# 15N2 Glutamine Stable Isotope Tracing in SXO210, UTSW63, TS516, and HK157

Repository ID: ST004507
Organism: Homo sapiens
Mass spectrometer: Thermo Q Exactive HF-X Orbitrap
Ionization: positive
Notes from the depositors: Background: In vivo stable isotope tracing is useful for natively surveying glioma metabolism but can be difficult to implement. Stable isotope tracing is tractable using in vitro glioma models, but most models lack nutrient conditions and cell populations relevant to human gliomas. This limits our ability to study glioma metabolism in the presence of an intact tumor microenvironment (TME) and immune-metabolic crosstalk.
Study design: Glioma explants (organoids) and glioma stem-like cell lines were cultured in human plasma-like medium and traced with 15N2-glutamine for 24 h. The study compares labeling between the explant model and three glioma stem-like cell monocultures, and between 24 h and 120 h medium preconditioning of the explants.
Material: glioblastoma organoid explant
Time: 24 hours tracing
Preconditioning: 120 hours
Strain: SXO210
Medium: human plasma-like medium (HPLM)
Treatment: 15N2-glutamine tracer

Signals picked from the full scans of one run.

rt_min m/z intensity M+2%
11.57 162.112 4.8e5 -
11.57 204.123 1.8e5 -
11.57 137.046 1.6e5 -
11.57 232.979 6.4e4 -
11.57 250.038 5.0e4 -
11.57 188.128 4.4e4 -
11.58 189.134 1.4e5 -
11.58 388.127 5.0e4 -
11.58 438.841 3.8e4 -
11.60 157.133 5.0e4 -
11.60 378.900 4.1e4 -
11.62 398.850 6.3e4 -
11.62 98.060 5.8e4 -
11.62 209.164 5.3e4 -
11.62 222.083 5.1e4 -
11.62 134.081 4.9e4 -
11.62 76.076 4.4e4 -
11.62 420.317 4.3e4 -
11.64 330.072 8.3e4 -
11.64 188.176 4.8e4 -
11.64 156.990 4.4e4 -
11.64 462.162 4.3e4 -
11.66 416.860 4.6e4 -
11.66 117.066 4.6e4 -
11.66 314.146 4.0e4 -
11.68 210.133 1.0e5 -
11.68 142.086 6.0e4 -
11.68 74.061 4.9e4 -
11.68 212.077 4.9e4 -
11.68 251.054 4.2e4 -
11.70 149.023 9.7e5 -
11.70 195.122 7.7e4 -
11.70 448.119 6.3e4 -
11.70 178.986 5.8e4 -
11.72 158.154 8.1e4 -
11.72 87.092 5.5e4 -
11.72 263.204 4.7e4 -
11.74 236.149 5.0e4 -
11.74 74.071 3.8e4 -
11.76 523.996 5.0e4 -
11.76 263.087 4.5e4 -
11.78 111.075 4.1e4 -
11.80 382.876 4.9e4 -
11.80 371.118 4.4e4 -
11.82 144.102 1.4e5 -
11.82 127.050 9.5e4 -
11.82 258.110 4.6e4 -
11.82 220.925 4.4e4 -
11.82 221.017 4.1e4 -
11.84 212.089 1.5e5 -
11.84 122.106 1.2e5 -
11.84 212.152 9.6e4 -
11.84 296.102 6.1e4 -
11.84 213.094 5.8e4 -
11.84 370.121 5.7e4 -
11.85 74.096 1.3e6 -
11.85 149.023 1.2e6 -
11.85 161.128 4.1e5 -
11.85 194.117 2.5e5 -
11.85 311.944 3.8e4 -
11.87 228.232 7.2e4 -
11.87 188.092 5.1e4 -
11.89 122.057 1.3e5 -
11.91 465.142 1.4e5 -
11.91 121.065 7.1e4 -
11.91 118.065 5.9e4 -
11.91 293.988 4.1e4 -
11.93 74.096 1.1e6 -
11.93 123.055 5.2e5 -
11.93 212.100 3.3e5 -
11.93 465.146 8.2e4 -
11.93 242.175 5.8e4 -
11.93 206.992 4.8e4 -
11.93 150.116 4.4e4 -
11.93 208.118 4.2e4 -
11.95 118.123 1.2e6 -
11.95 190.071 5.3e4 -
11.95 115.095 5.0e4 -
11.95 138.066 4.4e4 -
11.97 372.103 8.3e4 -
11.97 189.016 6.4e4 -
11.97 122.087 6.0e4 -
11.97 212.108 5.4e4 -
11.99 142.086 5.2e4 -
11.99 212.084 4.7e4 -
11.99 217.082 4.7e4 -
11.99 212.113 3.9e4 -
12.01 212.098 2.8e5 -
12.01 161.128 2.3e5 -
12.01 255.097 1.2e5 -
12.03 114.091 7.9e5 -
12.03 386.152 7.8e4 -
12.03 107.089 6.2e4 -
12.05 226.971 1.3e5 -
12.05 129.066 9.9e4 -
12.05 204.123 6.0e4 -
12.05 387.149 5.5e4 -
12.05 141.066 4.8e4 -
12.07 430.091 9.5e4 -
12.07 389.229 4.6e4 -
12.07 116.107 4.2e4 -
12.09 231.022 1.2e5 -
12.09 112.050 7.0e4 -
12.09 359.027 7.0e4 -
12.09 403.182 7.0e4 -
12.09 420.318 5.3e4 -
12.09 182.190 4.4e4 -
12.10 320.873 4.5e4 -
12.10 96.922 4.4e4 -
12.10 388.253 4.3e4 -
12.10 378.899 4.3e4 -
12.10 117.066 4.2e4 -
12.12 228.089 6.1e4 -
12.12 151.096 4.7e4 -
12.12 318.299 4.0e4 -
12.14 106.086 1.5e6 -
12.14 171.112 1.2e6 -
12.14 110.071 6.1e5 -
12.14 124.087 4.5e5 -
12.14 212.101 2.8e5 -
12.14 212.038 1.3e5 -
12.14 241.154 6.9e4 -
12.14 118.062 6.8e4 -
12.14 215.094 5.6e4 -
12.14 127.087 5.2e4 -
12.14 240.094 4.6e4 -
12.14 139.988 4.2e4 -
12.14 86.071 3.9e4 -
12.14 123.078 3.8e4 -
12.16 149.023 1.1e6 -
12.16 246.181 5.8e5 -
12.16 225.203 9.0e4 -
12.16 213.094 5.1e4 -
12.18 212.100 3.4e5 -
12.18 194.997 5.1e4 -
12.20 258.109 4.2e4 -
12.22 122.079 2.1e5 -
12.22 212.089 1.7e5 -
12.22 212.152 1.1e5 -
12.24 200.863 5.3e4 -
12.24 212.120 5.0e4 -
12.24 178.881 4.7e4 -
12.26 84.081 1.2e6 -
12.26 355.011 5.3e4 -
12.26 358.199 4.5e4 -
12.26 300.201 4.4e4 -
12.28 200.058 9.5e4 -
12.30 129.102 8.2e4 -
12.30 74.061 6.3e4 -
12.30 235.080 5.7e4 -
12.30 314.917 5.0e4 -
12.32 84.081 1.1e6 -
12.32 166.086 6.0e4 -
12.32 226.143 5.4e4 -
12.32 246.997 4.8e4 -
12.32 213.093 4.6e4 -
12.32 371.117 4.2e4 -
12.32 82.065 4.1e4 -
12.34 162.907 7.0e4 -
12.34 634.451 4.9e4 -
12.34 314.146 4.8e4 -
12.34 503.376 4.5e4 -
12.34 449.113 4.3e4 -
12.35 311.944 8.9e4 -
12.35 191.076 7.6e4 -
12.35 110.060 5.8e4 -
12.35 206.066 5.1e4 -
12.35 391.283 5.1e4 -
12.35 165.113 4.7e4 -
12.35 188.128 4.6e4 -
12.37 250.177 9.1e4 -
12.37 403.182 8.1e4 -
12.37 118.084 6.7e4 -
12.37 175.090 6.4e4 -
12.37 347.334 5.5e4 -
12.37 257.967 4.6e4 -
12.37 190.107 4.1e4 -
12.37 209.154 4.0e4 -
12.37 206.129 3.9e4 -
12.37 194.081 3.9e4 -
12.39 74.096 1.2e6 -
12.39 213.123 6.0e4 -
12.39 388.253 5.1e4 -
12.39 212.084 5.0e4 -
12.39 240.094 4.7e4 -
12.39 85.084 4.6e4 -
12.41 118.123 1.3e6 -
12.41 290.268 1.3e5 -
12.41 214.180 8.8e4 -
12.41 212.077 6.8e4 -
12.41 332.047 5.1e4 -
12.41 131.118 3.9e4 -
12.41 384.220 3.8e4 -
12.43 109.101 1.1e5 -
12.43 212.112 4.9e4 -
12.43 137.046 4.3e4 -
12.43 225.060 3.9e4 -
12.45 109.076 1.4e5 -
12.45 194.154 1.0e5 -
12.45 156.991 5.8e4 -
12.45 236.149 4.3e4 -
12.45 318.300 4.0e4 -
12.45 432.279 3.9e4 -
12.45 274.994 3.8e4 -
12.47 266.172 5.9e4 -
12.47 297.159 5.6e4 -
12.47 74.061 5.6e4 -
12.47 236.072 3.8e4 -
12.49 225.201 1.8e5 -
12.49 144.066 6.7e4 -
12.49 160.097 5.8e4 -
12.49 115.087 5.5e4 -
12.49 328.211 4.8e4 -
12.49 94.065 4.3e4 -
12.51 225.199 9.4e4 -
12.51 154.005 4.6e4 -
12.53 317.934 5.7e4 -
12.53 154.086 4.0e4 -
12.53 153.091 3.8e4 -
12.55 232.979 8.1e4 -
12.55 283.174 5.0e4 -
12.55 300.469 4.6e4 -
12.55 167.081 4.3e4 -
12.55 308.185 4.2e4 -
12.55 540.328 4.0e4 -
12.55 251.054 3.8e4 -
12.57 252.144 6.2e4 -
12.57 420.318 5.4e4 -
12.57 293.988 5.2e4 -
12.57 281.051 4.2e4 -
12.58 132.077 1.4e6 -
12.58 373.097 1.0e5 -
12.58 122.085 8.6e4 -
12.58 81.070 7.8e4 -
12.58 204.123 7.6e4 -
12.58 143.081 7.3e4 -
12.58 155.081 5.5e4 -
12.58 398.850 5.1e4 -
12.58 139.112 5.1e4 -
12.58 252.049 4.8e4 -
12.58 433.330 4.1e4 -
12.58 258.110 4.1e4 -
12.60 175.121 9.3e5 -
12.60 122.083 4.2e5 -
12.60 177.123 1.1e5 -
12.60 100.076 9.7e4 -
12.60 150.027 9.3e4 -
12.60 118.089 8.2e4 -
12.60 98.071 6.5e4 -
12.60 212.112 4.2e4 -
12.60 212.070 4.1e4 -
12.60 248.170 4.0e4 -
12.62 175.123 5.2e5 -
12.62 374.902 1.4e5 -
12.62 197.101 1.4e5 -
12.62 175.106 1.2e5 -
12.62 169.133 8.5e4 -
12.62 113.107 6.5e4 -
12.62 239.139 4.9e4 -
12.64 171.149 1.4e6 -
12.64 175.112 1.8e5 -
12.64 175.126 1.3e5 -
12.64 170.117 6.8e4 -
12.64 212.086 6.6e4 -
12.64 297.100 6.6e4 -
12.64 74.071 6.5e4 -
12.64 344.227 6.2e4 -
12.64 75.100 5.3e4 -
12.64 194.081 4.3e4 -
12.66 144.982 8.5e5 -
12.66 175.162 2.6e5 -
12.66 140.002 1.3e5 -
12.66 70.065 1.2e5 -
12.66 454.815 7.2e4 -
12.66 449.112 4.9e4 -
12.68 176.116 3.2e5 -
12.68 175.138 8.1e4 -
12.68 219.082 7.5e4 -
12.68 206.066 6.2e4 -
12.68 355.011 4.5e4 -
12.68 153.091 4.3e4 -
12.70 175.116 5.0e5 -
12.70 175.077 2.5e5 -
12.70 175.113 1.7e5 -
12.70 126.022 8.1e4 -
12.70 175.103 6.9e4 -
12.70 178.986 6.4e4 -
12.70 438.840 6.1e4 -
12.70 239.027 5.0e4 -
12.72 403.179 1.6e5 -
12.72 172.152 1.3e5 -
12.72 296.102 8.5e4 -
12.72 299.061 8.3e4 -
12.72 200.164 8.1e4 -
12.72 239.149 6.7e4 -
12.72 226.144 6.6e4 -
12.72 340.950 6.2e4 -
12.72 240.094 5.8e4 -
12.72 400.886 4.5e4 -
12.72 70.066 4.4e4 -
12.74 386.206 1.4e5 -
12.74 212.088 1.3e5 -
12.74 221.017 8.1e4 -
12.74 389.230 4.3e4 -
12.76 116.070 5.4e5 -
12.76 130.097 3.9e5 -
12.76 158.092 3.3e5 -
12.76 225.202 1.8e5 -
12.76 170.128 1.3e5 -
12.76 164.128 7.2e4 -
12.76 371.118 4.1e4 -
12.78 175.123 5.3e5 -
12.78 175.162 2.7e5 -
12.78 96.044 1.4e5 -
12.78 154.044 8.4e4 -
12.78 208.118 7.1e4 -
12.78 213.094 6.6e4 -
12.78 274.994 6.4e4 -
12.78 300.469 5.7e4 -
12.78 558.788 4.1e4 -
12.80 354.284 7.3e4 -
12.80 224.063 6.9e4 -
12.80 105.070 5.2e4 -
12.80 93.070 4.3e4 -
12.80 418.892 4.2e4 -
12.80 216.011 4.2e4 -
12.82 239.106 9.2e4 -
12.82 313.113 7.1e4 -
12.83 171.149 1.3e6 -
12.83 317.934 5.4e4 -
12.83 452.321 5.2e4 -
12.83 194.997 5.2e4 -
12.85 231.023 1.4e5 -
12.85 122.086 6.5e4 -
12.85 137.046 5.9e4 -
12.87 175.115 3.7e5 -
12.87 228.232 6.4e4 -
12.87 98.071 4.7e4 -
12.87 114.103 4.2e4 -
12.89 91.054 3.5e5 -
12.89 225.042 1.7e5 -
12.89 193.002 1.2e5 -
12.89 184.073 1.1e5 -
12.89 168.069 6.6e4 -
12.89 165.066 4.7e4 -
12.89 127.086 4.1e4 -
12.91 212.099 4.4e5 -
12.91 175.110 1.4e5 -
12.91 235.080 1.0e5 -
12.91 215.094 6.9e4 -
12.91 165.113 6.4e4 -
12.91 249.123 5.7e4 -
12.91 212.077 5.7e4 -
12.91 209.153 5.1e4 -
12.91 258.021 4.9e4 -
12.91 466.138 4.7e4 -
12.91 189.016 4.5e4 -
12.93 212.100 3.8e5 -
12.93 297.159 6.5e4 -
12.93 581.973 6.5e4 -
12.93 188.092 6.2e4 -
12.93 330.072 4.7e4 -
12.95 84.044 2.5e5 -
12.95 102.091 2.4e5 -
12.95 403.180 1.6e5 -
12.95 665.126 7.5e4 -
12.95 75.100 6.2e4 -
12.95 155.081 5.2e4 -
12.95 76.076 4.5e4 -
12.95 347.334 4.1e4 -
12.97 250.050 1.1e6 -
12.97 366.040 5.1e5 -
12.97 382.014 3.5e5 -
12.97 315.079 2.4e5 -
12.97 388.021 1.7e5 -
12.97 403.995 1.6e5 -
12.97 286.055 1.5e5 -
12.97 194.084 1.3e5 -
12.97 406.054 7.2e4 -
12.97 397.988 6.9e4 -
12.97 571.119 6.5e4 -
12.97 332.048 5.4e4 -
12.97 223.081 5.1e4 -
12.97 212.112 4.3e4 -
12.99 304.065 5.7e5 -
12.99 555.145 4.1e5 -
12.99 194.044 3.9e5 -
12.99 276.071 3.1e5 -
12.99 212.055 2.8e5 -
12.99 130.050 1.7e5 -
12.99 212.152 1.6e5 -
12.99 214.099 1.6e5 -
12.99 333.168 1.5e5 -
12.99 458.346 1.3e5 -
12.99 421.172 1.2e5 -
12.99 362.030 1.1e5 -
12.99 212.106 8.2e4 -
12.99 425.977 7.4e4 -
12.99 240.050 7.2e4 -
12.99 222.083 6.3e4 -
